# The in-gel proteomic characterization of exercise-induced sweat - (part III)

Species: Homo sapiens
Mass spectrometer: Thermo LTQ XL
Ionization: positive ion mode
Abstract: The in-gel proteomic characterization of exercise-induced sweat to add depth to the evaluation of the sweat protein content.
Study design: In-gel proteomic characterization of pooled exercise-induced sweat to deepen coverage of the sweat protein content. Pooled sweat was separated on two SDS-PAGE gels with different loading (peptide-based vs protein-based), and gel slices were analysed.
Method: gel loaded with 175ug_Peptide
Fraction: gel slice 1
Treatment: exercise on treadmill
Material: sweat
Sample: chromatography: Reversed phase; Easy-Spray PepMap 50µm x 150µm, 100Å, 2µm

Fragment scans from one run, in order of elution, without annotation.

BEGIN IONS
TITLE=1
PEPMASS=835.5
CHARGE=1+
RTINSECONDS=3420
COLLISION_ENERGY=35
429.4 99
699.1 8
700.1 6
720.8 16
721.5 11
772.4 5
775.6 6
777.6 6
788.5 7
789.4 8
791.0 9
796.9 16
798.0 7
799.1 24
815.1 24
816.1 11
817.1 100
818.1 20
END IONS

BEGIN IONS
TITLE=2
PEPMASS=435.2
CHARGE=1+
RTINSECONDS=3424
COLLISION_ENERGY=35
183.1 20
323.2 5
347.2 5
363.1 7
375.0 6
378.3 27
379.3 66
388.9 6
390.0 6
391.1 10
393.1 7
398.9 14
406.2 5
407.2 5
415.3 22
416.1 19
417.0 100
418.1 10
END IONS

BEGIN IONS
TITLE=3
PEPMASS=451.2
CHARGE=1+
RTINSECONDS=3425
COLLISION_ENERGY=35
333.2 3
356.9 3
379.1 4
392.4 4
394.6 5
395.2 19
405.2 4
407.0 9
415.1 6
431.0 13
432.4 14
433.2 100
434.2 8
451.0 7
END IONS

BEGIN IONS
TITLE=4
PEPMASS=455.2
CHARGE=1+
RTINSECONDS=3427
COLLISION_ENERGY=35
211.1 19
267.2 27
359.0 5
361.1 8
396.0 5
397.0 6
399.2 7
409.0 13
410.1 6
411.1 17
412.3 5
414.0 7
419.2 11
427.2 8
436.3 18
437.2 100
438.2 6
440.3 5
END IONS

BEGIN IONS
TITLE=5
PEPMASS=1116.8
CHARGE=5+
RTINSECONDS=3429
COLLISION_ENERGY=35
1001.9 39
1018.1 23
1069.9 30
1072.4 27
1080.6 26
1093.6 37
1096.0 25
1097.7 65
1098.4 70
1100.3 25
1103.4 100
1171.2 35
1213.2 22
1256.6 46
1268.3 26
1285.9 40
1414.3 29
1446.1 23
END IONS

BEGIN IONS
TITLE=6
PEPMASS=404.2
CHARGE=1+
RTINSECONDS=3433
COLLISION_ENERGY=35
317.2 8
342.1 9
347.0 5
348.2 7
359.2 7
360.1 10
362.8 19
368.1 5
375.1 5
376.1 11
377.1 8
384.8 16
385.4 10
386.1 100
387.2 26
388.1 13
389.0 16
403.9 8
END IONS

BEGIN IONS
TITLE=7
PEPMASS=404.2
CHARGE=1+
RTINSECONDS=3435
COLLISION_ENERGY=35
310.1 4
317.1 7
318.3 5
332.2 4
341.7 4
342.4 10
348.1 7
360.2 8
362.9 13
367.3 5
368.1 4
376.6 5
383.9 6
384.8 4
386.0 100
387.1 15
387.9 14
389.0 13
END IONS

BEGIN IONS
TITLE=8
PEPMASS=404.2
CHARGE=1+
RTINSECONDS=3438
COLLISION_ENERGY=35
317.4 8
342.3 11
345.2 7
358.0 7
359.1 8
360.1 14
361.1 9
362.5 6
363.1 10
368.2 11
376.1 9
385.1 31
386.2 100
387.2 31
388.1 18
389.2 31
390.2 6
404.0 6
END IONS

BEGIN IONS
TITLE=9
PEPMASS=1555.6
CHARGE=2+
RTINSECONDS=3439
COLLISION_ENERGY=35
1436.0 12
1489.6 17
1492.7 9
1506.5 9
1508.8 11
1509.7 28
1518.4 65
1520.1 10
1521.6 100
1523.0 9
1534.8 10
1537.1 31
1540.4 31
1605.9 17
1812.8 9
1818.6 9
1824.9 11
1825.5 20
END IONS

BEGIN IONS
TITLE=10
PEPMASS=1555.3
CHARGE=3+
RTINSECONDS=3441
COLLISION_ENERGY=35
1361.0 20
1410.2 24
1502.2 44
1503.3 38
1506.1 23
1515.5 35
1517.8 24
1518.6 66
1521.2 100
1533.0 53
1536.7 20
1537.5 23
1591.8 22
1762.4 40
1802.0 20
1822.0 72
1825.6 31
1846.4 41
END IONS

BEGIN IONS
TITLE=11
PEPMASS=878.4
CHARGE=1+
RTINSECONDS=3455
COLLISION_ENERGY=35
733.2 12
763.9 25
765.5 16
779.5 14
798.3 10
816.6 14
819.7 10
831.2 10
833.4 20
834.3 18
841.7 59
842.5 14
843.3 26
850.3 41
858.1 15
859.7 92
860.6 100
861.6 45
END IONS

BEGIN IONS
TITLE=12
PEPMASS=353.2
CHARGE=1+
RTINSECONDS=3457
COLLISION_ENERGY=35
197.1 6
211.2 4
225.2 6
235.2 4
239.2 6
243.2 13
245.1 4
252.4 7
253.2 14
271.3 29
285.2 6
293.3 7
297.2 6
307.3 24
309.1 4
317.2 29
335.2 100
336.1 4
END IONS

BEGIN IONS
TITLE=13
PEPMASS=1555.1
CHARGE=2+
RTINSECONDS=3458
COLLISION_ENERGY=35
1469.0 17
1509.3 41
1510.5 27
1511.3 14
1516.4 44
1518.3 55
1521.2 100
1534.4 20
1535.4 28
1536.8 49
1659.3 25
1691.8 33
1765.4 22
1790.6 39
1799.2 21
1810.7 14
1850.8 26
1935.9 16
END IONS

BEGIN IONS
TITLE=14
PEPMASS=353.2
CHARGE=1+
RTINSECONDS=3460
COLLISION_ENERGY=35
211.2 6
223.1 5
225.1 8
235.2 5
239.1 7
243.2 12
245.2 5
252.3 7
253.2 13
271.1 31
285.2 7
293.2 8
297.3 6
307.2 21
311.3 5
317.2 33
334.6 13
335.3 100
END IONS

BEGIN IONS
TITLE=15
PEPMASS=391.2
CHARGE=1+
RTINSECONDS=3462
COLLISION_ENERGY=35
244.1 8
331.2 9
332.5 8
334.2 32
335.2 81
336.3 14
345.1 11
347.1 20
349.3 8
354.2 25
355.2 18
356.2 9
362.3 10
363.3 15
371.1 9
372.3 74
373.1 100
374.3 20
END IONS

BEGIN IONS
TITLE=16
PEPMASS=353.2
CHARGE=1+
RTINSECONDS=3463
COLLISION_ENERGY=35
197.0 6
211.2 5
223.1 4
225.2 5
235.2 5
239.2 6
243.1 10
252.3 4
253.2 14
265.3 4
271.1 24
285.2 5
293.2 6
307.1 16
311.2 5
317.3 29
325.2 4
335.2 100
END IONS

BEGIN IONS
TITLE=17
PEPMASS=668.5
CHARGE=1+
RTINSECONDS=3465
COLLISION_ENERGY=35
229.0 8
257.2 4
350.3 5
351.4 7
368.2 43
396.3 14
414.3 17
423.3 3
465.4 5
466.8 3
467.4 36
485.4 48
493.5 14
632.4 6
649.6 7
650.4 100
651.3 8
END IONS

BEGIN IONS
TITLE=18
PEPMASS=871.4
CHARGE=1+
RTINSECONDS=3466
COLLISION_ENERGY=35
383.2 11
626.3 35
697.3 15
717.4 10
724.5 12
725.3 98
743.5 16
797.8 10
807.6 11
825.5 11
827.5 19
833.1 17
835.0 53
840.1 11
843.4 11
851.7 13
852.9 100
853.6 52
END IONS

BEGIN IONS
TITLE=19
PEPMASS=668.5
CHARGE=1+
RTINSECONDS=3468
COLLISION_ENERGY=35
229.1 7
257.2 6
350.2 7
351.4 7
368.3 39
396.3 17
414.3 10
465.4 6
467.4 36
485.3 59
493.3 18
632.4 3
650.4 100
END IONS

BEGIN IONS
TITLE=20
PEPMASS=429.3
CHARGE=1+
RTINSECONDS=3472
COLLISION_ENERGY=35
301.2 9
314.1 7
341.0 81
371.3 6
383.0 16
384.6 13
385.2 28
386.2 9
387.3 6
392.2 7
393.2 8
399.3 6
400.4 11
401.2 6
402.4 6
410.3 52
411.2 100
412.2 18
END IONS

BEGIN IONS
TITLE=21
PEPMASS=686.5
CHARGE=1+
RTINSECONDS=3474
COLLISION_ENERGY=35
642.2 4
642.8 6
658.3 4
667.2 6
668.4 100
669.4 9
END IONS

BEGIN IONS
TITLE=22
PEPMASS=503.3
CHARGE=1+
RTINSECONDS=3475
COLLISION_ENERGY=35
429.3 9
456.9 3
458.9 4
460.2 3
467.4 10
475.1 4
485.3 100
486.4 6
END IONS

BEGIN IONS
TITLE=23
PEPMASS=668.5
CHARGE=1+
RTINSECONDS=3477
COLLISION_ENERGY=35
229.1 8
257.1 5
350.3 4
351.3 10
368.2 44
386.3 3
396.3 15
414.3 13
465.3 6
467.4 36
485.4 56
493.5 14
624.2 5
625.2 4
631.9 4
632.7 5
649.8 23
650.6 100
END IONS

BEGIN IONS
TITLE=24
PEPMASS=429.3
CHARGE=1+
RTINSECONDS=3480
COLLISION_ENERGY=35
269.4 6
280.9 6
315.5 7
341.0 42
358.4 7
367.2 5
371.0 5
383.4 10
384.2 9
385.1 32
392.6 6
393.2 13
400.3 6
401.3 14
409.5 10
410.4 60
411.2 100
412.1 14
END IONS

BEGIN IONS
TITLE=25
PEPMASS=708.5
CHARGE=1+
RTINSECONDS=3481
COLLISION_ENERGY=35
408.3 4
420.4 44
551.3 18
628.4 5
646.5 100
648.5 13
664.5 3
672.4 6
689.7 9
690.5 57
691.4 3
END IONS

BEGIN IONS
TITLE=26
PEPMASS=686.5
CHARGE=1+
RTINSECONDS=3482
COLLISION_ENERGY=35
586.5 4
631.3 3
640.4 4
641.3 3
642.3 10
649.9 13
658.4 6
666.3 4
667.8 25
668.5 100
669.4 9
END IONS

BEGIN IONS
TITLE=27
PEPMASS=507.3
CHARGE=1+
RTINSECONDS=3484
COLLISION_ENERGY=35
255.1 12
445.3 6
447.4 6
449.3 13
450.3 7
451.3 31
461.1 8
462.3 10
463.3 16
464.2 6
465.3 6
471.2 15
478.1 8
479.3 14
487.1 7
488.2 49
489.2 100
490.3 13
END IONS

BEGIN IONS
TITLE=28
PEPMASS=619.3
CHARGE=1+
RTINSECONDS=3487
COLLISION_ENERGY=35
365.2 4
434.3 6
457.3 100
499.4 4
527.4 5
558.5 7
571.6 5
572.6 4
573.5 6
574.5 8
575.6 7
583.4 10
589.3 5
590.4 5
591.2 7
592.3 4
600.5 52
601.4 44
END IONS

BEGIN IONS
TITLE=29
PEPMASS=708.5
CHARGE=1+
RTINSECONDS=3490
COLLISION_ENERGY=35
365.3 20
408.2 5
420.4 46
551.2 17
561.5 6
628.6 6
646.5 81
647.4 5
648.6 11
662.3 5
664.4 6
672.0 10
672.6 13
676.5 7
679.4 5
680.5 5
690.3 100
691.4 16
END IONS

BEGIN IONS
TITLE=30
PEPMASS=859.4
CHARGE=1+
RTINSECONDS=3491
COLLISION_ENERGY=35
453.2 6
621.9 6
624.3 7
625.3 7
639.6 7
710.0 7
729.4 5
795.3 7
797.6 6
813.5 11
814.6 8
820.9 7
823.3 21
830.5 5
831.6 8
838.9 8
840.6 100
841.5 69
END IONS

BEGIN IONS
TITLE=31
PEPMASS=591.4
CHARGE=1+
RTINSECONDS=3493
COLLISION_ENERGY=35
431.2 6
474.4 8
503.2 6
517.4 9
527.4 6
529.5 6
535.2 6
546.6 8
547.4 15
548.3 5
555.4 10
561.4 12
562.6 7
563.2 7
571.2 10
572.6 37
573.4 100
574.5 15
END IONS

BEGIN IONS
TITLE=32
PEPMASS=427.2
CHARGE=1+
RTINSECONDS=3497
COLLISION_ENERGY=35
311.0 6
337.2 6
355.2 7
365.3 6
367.4 8
380.6 16
381.4 12
382.3 8
383.4 20
384.4 5
390.3 7
391.2 14
398.3 8
399.3 17
407.1 10
408.4 38
409.3 100
410.2 17
END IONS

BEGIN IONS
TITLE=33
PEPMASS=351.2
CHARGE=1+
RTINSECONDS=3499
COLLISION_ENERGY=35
209.1 6
223.1 8
237.2 5
239.3 4
241.2 6
251.2 6
263.3 4
277.2 7
281.2 6
291.3 7
293.3 4
295.2 4
305.3 8
307.2 4
309.2 6
315.3 28
323.2 13
333.2 100
END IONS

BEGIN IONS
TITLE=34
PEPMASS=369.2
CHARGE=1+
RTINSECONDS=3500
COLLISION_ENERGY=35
209.1 3
227.3 5
237.1 4
243.2 4
281.3 5
291.3 4
295.1 5
305.2 6
309.4 3
313.3 4
315.2 9
323.0 8
325.3 4
327.1 4
333.3 36
341.2 12
350.6 14
351.3 100
END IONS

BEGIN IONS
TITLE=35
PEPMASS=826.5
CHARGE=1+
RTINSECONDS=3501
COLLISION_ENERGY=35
551.6 4
651.5 5
653.9 4
684.5 5
705.4 5
714.5 4
753.5 4
754.4 4
764.4 5
765.6 4
780.2 7
782.8 10
790.1 11
790.8 5
796.9 5
798.3 11
808.3 100
809.4 11
END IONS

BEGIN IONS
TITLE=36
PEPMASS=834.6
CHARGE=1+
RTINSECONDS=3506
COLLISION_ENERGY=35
386.2 10
408.1 13
691.8 10
705.9 12
721.0 9
750.7 10
772.4 13
776.0 8
789.5 10
790.4 11
797.4 8
798.5 27
802.8 14
804.3 11
805.2 11
815.2 38
816.3 100
817.2 100
END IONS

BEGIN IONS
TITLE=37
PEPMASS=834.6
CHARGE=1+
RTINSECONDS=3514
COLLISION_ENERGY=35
390.2 9
400.0 7
440.7 7
470.0 8
689.5 9
709.3 6
721.6 9
748.1 7
756.5 9
772.5 12
790.4 27
791.4 7
792.8 12
798.4 12
806.4 12
816.0 100
816.7 69
817.3 17
END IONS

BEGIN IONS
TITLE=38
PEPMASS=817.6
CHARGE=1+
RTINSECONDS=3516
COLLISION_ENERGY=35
355.4 64
373.2 85
391.1 5
486.1 4
496.3 5
536.3 4
557.3 4
630.5 4
659.0 4
670.6 8
701.2 5
755.9 9
773.4 6
777.8 7
781.2 32
798.6 9
799.3 100
800.6 7
END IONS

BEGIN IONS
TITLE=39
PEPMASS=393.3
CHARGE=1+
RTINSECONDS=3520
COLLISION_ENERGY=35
376.3 100
END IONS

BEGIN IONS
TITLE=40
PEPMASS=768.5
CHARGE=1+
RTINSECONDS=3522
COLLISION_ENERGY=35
336.1 17
376.5 17
393.0 30
576.6 22
652.6 23
662.5 20
709.7 21
712.5 19
715.5 18
723.0 21
723.8 52
727.4 24
732.4 51
740.3 44
748.1 21
749.3 49
750.5 92
751.3 100
END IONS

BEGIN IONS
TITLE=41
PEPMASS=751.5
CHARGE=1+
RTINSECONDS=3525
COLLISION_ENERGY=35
376.4 90
401.3 10
592.8 10
623.4 21
659.2 22
677.3 11
688.2 17
697.2 12
705.4 10
706.2 11
713.4 10
715.4 40
723.1 23
724.4 10
731.4 28
732.8 100
734.0 24
734.7 10
END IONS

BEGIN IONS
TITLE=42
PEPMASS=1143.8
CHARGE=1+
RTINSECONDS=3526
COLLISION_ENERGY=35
426.7 17
589.3 26
674.9 48
741.8 23
779.5 36
782.7 16
884.3 40
917.4 30
922.3 14
991.3 18
997.4 21
1002.9 31
1029.4 19
1054.6 22
1086.6 51
1115.8 21
1125.8 100
1126.4 18
END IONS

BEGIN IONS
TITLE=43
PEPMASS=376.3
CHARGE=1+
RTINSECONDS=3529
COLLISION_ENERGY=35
209.1 21
210.2 4
275.1 9
292.2 14
293.2 68
302.2 100
357.6 3
358.3 17
END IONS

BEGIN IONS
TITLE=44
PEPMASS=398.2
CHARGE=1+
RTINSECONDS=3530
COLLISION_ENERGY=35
159.2 21
220.3 19
227.1 33
229.4 17
276.9 19
303.2 25
315.3 22
321.6 20
334.3 17
340.9 32
352.3 18
363.1 19
369.4 24
370.2 33
379.4 100
380.4 36
382.3 58
383.2 43
END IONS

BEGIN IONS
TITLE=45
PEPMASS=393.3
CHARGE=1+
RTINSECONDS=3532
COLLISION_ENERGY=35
374.4 5
375.4 13
376.3 100
END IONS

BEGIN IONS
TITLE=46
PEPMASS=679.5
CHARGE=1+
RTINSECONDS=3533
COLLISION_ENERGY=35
349.3 56
446.9 48
493.1 71
505.4 61
536.2 21
545.2 48
545.9 65
546.6 38
549.3 27
603.6 39
604.7 29
621.5 100
622.8 55
634.5 46
643.3 45
659.0 73
660.1 22
661.2 92
END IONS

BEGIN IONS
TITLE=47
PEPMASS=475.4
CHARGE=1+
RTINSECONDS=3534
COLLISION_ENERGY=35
376.2 100
END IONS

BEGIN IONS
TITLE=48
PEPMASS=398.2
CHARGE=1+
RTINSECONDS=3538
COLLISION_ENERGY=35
227.0 19
268.0 10
280.0 12
315.2 100
323.6 12
335.3 20
346.3 20
351.3 25
352.5 13
353.2 19
355.4 15
363.1 11
376.7 14
379.5 36
380.3 66
382.2 35
383.3 21
384.2 18
END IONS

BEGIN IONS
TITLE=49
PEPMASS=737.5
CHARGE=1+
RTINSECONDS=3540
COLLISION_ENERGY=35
371.1 19
387.1 15
389.4 42
429.2 18
445.3 14
447.3 35
505.4 58
561.4 13
563.4 30
564.6 13
603.3 21
604.5 14
621.5 45
661.6 15
677.7 21
679.5 100
680.5 27
719.6 32
END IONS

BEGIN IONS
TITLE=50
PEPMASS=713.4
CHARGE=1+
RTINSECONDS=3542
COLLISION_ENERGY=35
215.4 34
333.1 40
375.7 25
377.3 58
419.4 31
421.3 63
465.5 38
509.4 61
514.4 23
537.6 31
601.4 54
602.3 67
607.3 30
619.5 22
641.3 84
683.4 24
694.8 100
695.5 70
END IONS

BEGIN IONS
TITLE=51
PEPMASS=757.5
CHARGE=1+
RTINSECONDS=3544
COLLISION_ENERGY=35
287.0 17
375.3 18
393.3 16
420.5 14
421.2 45
435.4 25
463.4 30
465.4 30
481.7 12
493.5 11
509.4 14
639.0 11
645.0 33
670.5 19
671.5 100
672.4 17
727.8 17
739.7 29
END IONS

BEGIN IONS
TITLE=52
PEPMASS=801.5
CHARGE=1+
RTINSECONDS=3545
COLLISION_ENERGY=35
331.2 41
375.4 31
421.4 55
463.6 32
507.3 59
509.4 40
536.3 34
597.8 100
641.3 56
645.5 48
689.0 31
715.7 57
729.5 77
758.4 41
771.7 85
772.6 33
783.6 85
784.8 57
END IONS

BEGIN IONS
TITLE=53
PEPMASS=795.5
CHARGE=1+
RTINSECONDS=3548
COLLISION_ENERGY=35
371.3 12
389.3 18
447.3 20
503.6 10
505.4 61
545.4 19
563.4 38
564.5 18
603.4 12
604.5 11
621.5 40
622.4 11
661.6 22
679.6 41
719.7 35
737.7 100
738.7 42
795.3 20
END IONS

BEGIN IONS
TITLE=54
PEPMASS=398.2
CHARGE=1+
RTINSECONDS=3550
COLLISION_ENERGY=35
131.0 11
263.2 15
280.2 17
297.6 13
313.2 30
315.3 30
325.6 13
329.7 14
342.5 46
352.5 23
354.0 13
357.2 13
370.1 29
379.3 42
380.4 75
381.3 24
382.4 45
383.3 100
END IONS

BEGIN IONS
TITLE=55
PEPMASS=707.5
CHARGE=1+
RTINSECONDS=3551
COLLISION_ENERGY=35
545.4 6
603.5 11
604.4 5
661.4 100
662.5 19
END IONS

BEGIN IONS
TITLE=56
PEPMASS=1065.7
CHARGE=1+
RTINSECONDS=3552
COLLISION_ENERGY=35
389.3 47
647.4 46
702.4 14
727.6 13
815.7 100
831.9 78
867.4 17
881.3 78
993.6 89
1019.5 23
1047.0 21
END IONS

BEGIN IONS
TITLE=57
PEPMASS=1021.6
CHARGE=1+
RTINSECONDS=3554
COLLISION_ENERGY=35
375.2 48
447.1 43
463.4 55
479.2 23
523.7 19
551.2 27
567.9 29
595.3 86
603.8 37
699.6 100
857.3 59
900.3 15
949.6 53
985.9 30
1002.8 32
END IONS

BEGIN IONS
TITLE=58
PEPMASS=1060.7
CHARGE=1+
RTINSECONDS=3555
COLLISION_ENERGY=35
319.1 58
414.4 75
966.8 51
998.6 100
1042.0 49
1042.9 72
END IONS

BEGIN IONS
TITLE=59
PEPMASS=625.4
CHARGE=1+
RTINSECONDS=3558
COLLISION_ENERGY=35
199.1 19
215.0 11
243.1 22
257.3 12
271.2 32
273.2 11
287.1 43
303.2 12
315.2 17
331.3 14
347.2 14
375.3 98
391.3 38
419.2 26
513.4 100
514.5 14
553.3 52
554.4 13
END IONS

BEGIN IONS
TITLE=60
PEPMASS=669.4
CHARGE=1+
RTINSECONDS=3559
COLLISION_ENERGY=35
243.2 36
271.1 29
287.2 49
315.2 22
331.2 52
347.2 31
359.2 13
375.3 20
391.2 26
419.3 100
420.3 13
435.3 57
436.3 11
463.2 35
557.3 89
558.4 30
597.4 62
598.3 19
END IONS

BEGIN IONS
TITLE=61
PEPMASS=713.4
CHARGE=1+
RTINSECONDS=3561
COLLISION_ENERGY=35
243.0 13
271.2 25
287.3 34
315.3 11
331.2 21
375.3 48
376.3 11
391.3 18
419.3 11
435.1 25
463.3 100
464.2 17
479.3 67
507.4 32
601.4 40
602.2 13
641.4 87
642.4 24
END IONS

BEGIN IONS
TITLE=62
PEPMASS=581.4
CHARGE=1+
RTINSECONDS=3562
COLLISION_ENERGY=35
199.0 33
227.1 13
243.2 45
257.2 7
259.0 12
271.2 18
273.2 8
287.1 24
303.2 7
315.3 17
331.2 52
347.1 33
375.3 26
469.4 100
470.4 24
509.4 42
534.7 8
562.7 10
END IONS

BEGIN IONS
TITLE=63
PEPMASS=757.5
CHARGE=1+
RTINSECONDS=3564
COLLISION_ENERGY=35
271.1 14
287.3 19
303.2 16
315.4 14
331.3 34
359.3 21
375.3 13
376.4 12
419.2 42
435.4 33
463.5 31
479.3 31
507.2 100
523.4 52
551.3 40
645.4 53
685.3 39
686.6 22
END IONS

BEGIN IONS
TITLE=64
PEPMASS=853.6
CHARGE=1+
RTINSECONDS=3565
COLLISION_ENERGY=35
487.5 39
503.5 24
505.6 66
563.8 29
621.6 63
622.5 23
661.7 66
678.9 80
679.6 31
680.7 36
719.8 27
732.1 21
737.7 57
763.7 26
777.5 24
795.8 100
796.7 74
853.4 94
END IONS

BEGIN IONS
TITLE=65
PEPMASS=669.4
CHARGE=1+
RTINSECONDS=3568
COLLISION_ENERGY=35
243.1 28
271.1 42
273.2 13
287.2 34
303.1 12
331.2 73
332.5 14
347.1 24
375.2 13
391.2 30
419.3 100
420.3 15
435.3 50
463.3 47
557.5 77
558.6 15
597.4 81
598.6 17
END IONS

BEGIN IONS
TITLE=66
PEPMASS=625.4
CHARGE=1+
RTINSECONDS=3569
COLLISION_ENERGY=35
199.1 20
243.2 16
271.1 46
273.0 13
287.2 54
303.1 13
315.1 27
331.2 26
347.3 17
375.3 82
391.3 30
419.1 13
512.8 10
513.5 91
514.6 19
553.3 100
554.3 15
606.6 13
END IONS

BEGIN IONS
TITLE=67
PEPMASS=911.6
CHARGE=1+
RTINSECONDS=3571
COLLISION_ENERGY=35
330.8 22
387.5 19
447.6 25
503.3 40
505.5 20
562.4 26
563.4 42
564.6 45
661.6 27
679.6 42
680.5 26
737.6 49
778.5 25
795.5 37
836.7 26
853.5 100
854.5 43
911.7 66
END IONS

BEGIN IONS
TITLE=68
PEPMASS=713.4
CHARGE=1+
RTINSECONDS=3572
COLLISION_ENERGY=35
271.4 14
287.2 27
303.2 12
315.3 15
331.1 36
375.2 43
419.2 17
435.3 30
462.7 19
463.5 100
479.3 23
480.3 24
507.4 17
601.3 33
602.4 11
641.5 42
642.5 27
694.6 11
END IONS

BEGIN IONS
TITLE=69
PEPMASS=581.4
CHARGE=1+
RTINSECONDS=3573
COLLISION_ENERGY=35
199.3 30
243.1 26
244.4 16
257.1 22
271.3 21
287.2 19
303.4 22
315.2 10
331.1 33
332.2 23
347.2 32
469.3 100
470.6 10
509.3 30
545.7 12
562.0 9
563.4 11
565.5 10
END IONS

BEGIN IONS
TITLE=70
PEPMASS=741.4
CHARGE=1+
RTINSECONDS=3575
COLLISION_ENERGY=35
271.2 33
403.3 33
463.3 44
491.1 100
491.8 20
493.5 30
507.3 71
596.9 21
607.2 25
630.7 42
670.8 25
684.3 18
685.6 17
695.8 63
698.5 28
713.6 29
722.8 41
723.4 14
END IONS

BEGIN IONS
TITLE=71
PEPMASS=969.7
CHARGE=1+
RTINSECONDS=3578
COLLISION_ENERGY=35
505.4 29
563.4 23
621.5 37
622.5 31
679.6 37
680.5 26
735.9 24
737.1 22
737.8 33
777.5 48
795.8 26
796.8 29
836.9 36
853.6 31
893.7 21
911.7 43
912.7 66
969.8 100
END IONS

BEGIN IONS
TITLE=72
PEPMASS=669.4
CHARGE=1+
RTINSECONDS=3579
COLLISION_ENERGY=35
199.2 17
243.1 12
257.1 10
271.1 14
287.1 33
303.3 11
315.3 14
331.1 59
347.1 11
359.1 14
375.4 14
391.3 18
419.2 100
435.4 46
463.3 41
557.3 69
597.0 18
597.6 36
END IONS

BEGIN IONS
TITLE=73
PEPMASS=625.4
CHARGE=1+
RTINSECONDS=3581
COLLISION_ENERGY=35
199.1 22
215.2 10
227.2 10
243.1 17
271.2 53
287.2 42
315.1 14
331.3 17
347.3 15
348.4 10
375.2 86
391.4 45
419.4 25
449.4 10
513.4 100
553.4 60
554.6 19
606.4 13
END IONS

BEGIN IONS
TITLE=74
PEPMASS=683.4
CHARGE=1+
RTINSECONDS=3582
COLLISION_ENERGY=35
227.3 23
243.4 12
258.4 12
271.1 12
330.9 9
347.3 8
375.5 14
403.5 17
405.5 10
419.2 31
463.3 14
493.1 7
557.3 44
595.4 9
597.4 100
598.3 33
664.7 14
665.7 9
END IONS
